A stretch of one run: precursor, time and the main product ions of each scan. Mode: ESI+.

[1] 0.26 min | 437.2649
mz,norm. int.
59.0627,214
149.0235,188
177.0070,73
195.0365,54
196.9178,81
201.0451,173
205.0867,44
219.0564,369
256.9652,60
274.9745,86
279.0944,999
279.1558,53
279.1851,41
279.2216,65
332.9418,41
395.0125,56
419.2298,34
437.2672,332

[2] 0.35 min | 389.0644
mz,norm. int.
116.9683,122
134.9786,20
152.9888,19
195.0363,999
329.0082,22
371.0548,246
389.0648,75

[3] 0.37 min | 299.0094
mz,norm. int.
104.9929,21
135.0031,999
186.9957,271
217.0084,150
217.0830,22
239.0004,70
268.9998,130
299.0103,335

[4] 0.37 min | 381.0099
mz,norm. int.
104.9936,13
135.0026,602
186.9954,70
217.0073,121
217.0810,44
238.9998,83
269.0009,48
298.0744,10
299.0097,999
299.1215,14
321.0045,29
381.0113,57

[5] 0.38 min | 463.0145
mz,norm. int.
135.0029,509
186.9952,413
217.0068,72
217.0811,28
239.0005,19
268.9987,584
299.0097,999
299.1251,10
320.9996,12
351.0036,30
381.0083,10
381.0905,17
393.2152,34
403.0117,12
433.0071,180
433.1773,10
463.0157,257

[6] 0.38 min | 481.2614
mz,norm. int.
135.0024,67
136.9409,37
150.9783,29
152.9745,47
186.9958,115
217.0051,65
217.0826,35
218.9434,33
268.9985,261
299.0102,999
316.9798,72
381.0876,41
433.0041,108
463.0162,232
463.1575,36
463.1963,30
463.2402,29
481.2603,842

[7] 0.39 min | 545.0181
mz,norm. int.
135.0025,315
186.9947,448
217.0057,59
217.0813,26
238.9989,19
268.1629,14
268.9983,788
299.0096,999
320.9985,14
351.0021,79
381.0124,85
381.0894,24
433.0043,399
463.0161,318
481.2578,29
485.0034,30
515.0064,392
545.0187,519

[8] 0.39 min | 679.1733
mz,norm. int.
186.9947,292
268.9987,996
284.9723,17
299.0097,24
351.0024,144
433.0049,748
463.0136,13
515.0076,999
545.0179,35
596.9521,11
597.0088,238
620.1718,14
634.1852,25
635.1959,35
679.1791,217

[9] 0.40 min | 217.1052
mz,norm. int.
135.0021,476
159.0929,13
161.1065,19
176.1198,34
178.1334,999
217.1056,300

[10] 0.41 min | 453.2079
mz,norm. int.
186.9965,70
202.9699,390
259.0638,21
268.9995,143
284.9727,999
351.0041,23
366.9773,54
366.9989,17
367.1531,15
371.1280,72
389.0627,27
448.9786,270
449.1628,25
449.1795,14
449.2169,48
449.2690,37
449.2977,19
453.2082,560

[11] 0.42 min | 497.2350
mz,norm. int.
150.9747,41
186.9949,83
202.9674,232
268.9995,109
284.9731,732
289.0789,55
366.9756,81
371.1034,42
371.1274,56
448.9805,304
449.1896,44
453.0859,51
453.1386,125
453.2106,999
453.2511,103
453.2992,39
453.3391,39
497.2379,883

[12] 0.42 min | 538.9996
mz,norm. int.
186.9960,128
202.9688,401
262.9816,248
268.9985,250
284.9727,999
292.9594,216
344.9868,491
366.9785,271
374.9928,234
432.9980,125
448.9782,615
453.2061,166
497.2318,229
508.9944,245
530.9833,530
531.2205,103
531.2754,100
539.0056,198

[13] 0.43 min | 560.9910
mz,norm. int.
150.9760,365
202.9698,264
218.9449,245
284.9717,999
300.9484,725
314.9825,496
344.9864,275
366.9750,251
374.9732,221
374.9934,332
448.9735,524
464.9541,285
478.9962,451
508.9981,304
530.9856,460
539.0079,214
546.9521,320
560.9958,724

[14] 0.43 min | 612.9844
mz,norm. int.
202.9696,438
268.9952,193
284.9722,865
314.9834,400
374.9968,299
396.9863,331
433.0068,265
448.9805,999
464.9500,212
478.9822,292
479.0040,244
530.9826,600
546.9559,369
547.1976,213
561.0036,467
561.1624,267
561.2176,288
612.9932,258

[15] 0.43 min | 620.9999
mz,norm. int.
202.9698,300
269.0016,396
284.9725,897
292.9601,258
314.9821,423
315.0547,196
374.9932,411
396.9903,300
448.9797,999
479.0002,242
530.9815,590
538.9951,358
546.9473,277
560.9941,462
561.0948,252
561.1892,224
612.9954,574
621.0089,226

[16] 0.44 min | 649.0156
mz,norm. int.
268.9975,373
284.9727,536
292.9567,560
344.9905,384
366.9794,363
374.9954,999
396.9939,348
402.9344,326
414.9941,409
448.9773,969
478.9859,515
530.9879,437
546.9633,319
560.9860,460
612.9869,478
613.0176,435
620.9818,284
621.1509,397

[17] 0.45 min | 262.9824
mz,norm. int.
98.9154,35
104.9933,999
161.0688,282
161.0965,15
179.0801,47
180.8988,174
180.9789,291
181.0237,87
181.0351,32
198.9960,33
220.9858,17
221.1347,17
262.9823,803

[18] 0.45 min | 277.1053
mz,norm. int.
142.1568,98
161.0699,166
177.0897,61
180.9819,123
185.2059,92
203.1011,68
205.1295,102
217.0175,79
235.1713,134
259.1337,51
262.9810,901
263.0197,52
263.0655,64
263.0957,161
263.1202,329
263.1616,163
263.1796,180
277.1071,999

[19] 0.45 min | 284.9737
mz,norm. int.
59.0631,113
120.9673,181
179.0880,107
185.2095,85
189.1604,63
202.9689,391
217.0145,50
235.1722,57
262.9790,292
263.1418,144
263.1623,131
267.1122,47
277.0820,107
277.1073,999
277.1378,220
277.1861,179
277.2751,145
284.9712,213

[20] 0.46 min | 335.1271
mz,norm. int.
165.0742,138
181.1241,186
202.9682,324
209.1168,946
237.1113,644
255.1268,172
263.1216,204
277.0826,341
277.1063,505
277.1465,269
277.1826,175
277.2737,199
285.1272,202
293.1788,379
311.0905,211
311.1397,702
311.1850,999
311.2200,301

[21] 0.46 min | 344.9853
mz,norm. int.
104.9944,219
209.1187,183
237.1105,276
255.1178,148
262.9829,999
277.1033,366
285.0943,124
285.1229,114
293.2183,100
311.1001,95
311.1262,103
311.1862,275
311.2255,129
335.1290,306
335.1499,188
335.1812,250
335.2224,715
344.9880,562

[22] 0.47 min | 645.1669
mz,norm. int.
213.1625,56
232.9959,57
262.9803,141
319.2321,49
344.9859,188
355.2643,999
356.2684,275
373.2733,467
374.2773,140
409.1621,548
426.1397,349
426.3241,325
427.1376,448
427.2628,80
427.3258,155
581.2524,59
617.1699,304
645.1714,93

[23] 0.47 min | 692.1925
mz,norm. int.
344.9875,224
355.2639,994
356.2654,374
373.2741,687
374.2696,308
409.1631,985
426.1439,505
426.2334,129
426.3244,490
427.1343,999
427.2103,129
427.3258,305
581.2565,226
617.1757,953
618.1570,216
632.1605,554
645.1293,317
645.1637,484

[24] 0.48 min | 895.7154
mz,norm. int.
355.2655,594
356.2697,162
373.2645,160
409.1584,233
426.3214,263
427.1414,324
617.1591,221
617.1984,141
618.1445,196
632.1659,667
645.1602,231
645.2004,195
692.1900,663
692.2263,999
692.2559,272
893.4946,284
893.6960,439
893.7261,169

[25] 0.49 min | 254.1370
mz,norm. int.
59.0633,864
60.0662,308
116.9672,314
117.9695,169
155.1053,142
163.0779,101
195.0358,594
196.0384,999
200.1315,281
201.1115,292
208.0701,122
226.1073,79
236.1667,81
237.1084,81
237.1471,114
243.0811,132
243.1321,413
254.1380,826

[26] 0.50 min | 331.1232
mz,norm. int.
59.0639,13
104.9925,145
254.1318,14
260.2958,15
261.0320,10
261.1103,999
261.1467,33
271.1020,138
296.2334,11
331.1265,79

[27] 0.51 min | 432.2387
mz,norm. int.
105.0702,116
121.0655,33
129.0549,12
147.0633,17
195.0362,16
237.0834,11
238.0868,19
267.1223,88
281.1052,21
365.1371,20
369.1705,23
387.1805,744
404.2061,57
404.2750,16
425.1381,986
425.2789,11
432.2373,999

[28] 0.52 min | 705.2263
mz,norm. int.
445.2336,999
617.1746,128
618.1766,14
645.1658,108
647.1826,16
705.2194,42

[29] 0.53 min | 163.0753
mz,norm. int.
50.0210,72
51.0256,100
51.0340,33
53.0407,646
55.0194,35
55.0255,23
65.0420,57
77.0396,182
80.0552,112
84.0839,72
105.0330,999
106.0652,48
117.0600,51
120.0816,17
130.0627,107
132.0834,179
135.0864,72
163.0735,846

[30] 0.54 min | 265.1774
mz,norm. int.
163.0759,234
166.1315,30
193.1235,64
193.1646,127
196.9644,193
197.0917,64
203.1397,245
219.1741,601
222.1211,102
222.1947,34
223.9726,223
228.1925,138
248.0884,144
250.1802,999
250.2237,308
265.1748,773

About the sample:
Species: Rattus norvegicus
Preparation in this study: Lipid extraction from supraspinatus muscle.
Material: supraspinatus muscle
Time: 30 days after surgery
Health: rotator cuff tear
Setting: left shoulder
Title: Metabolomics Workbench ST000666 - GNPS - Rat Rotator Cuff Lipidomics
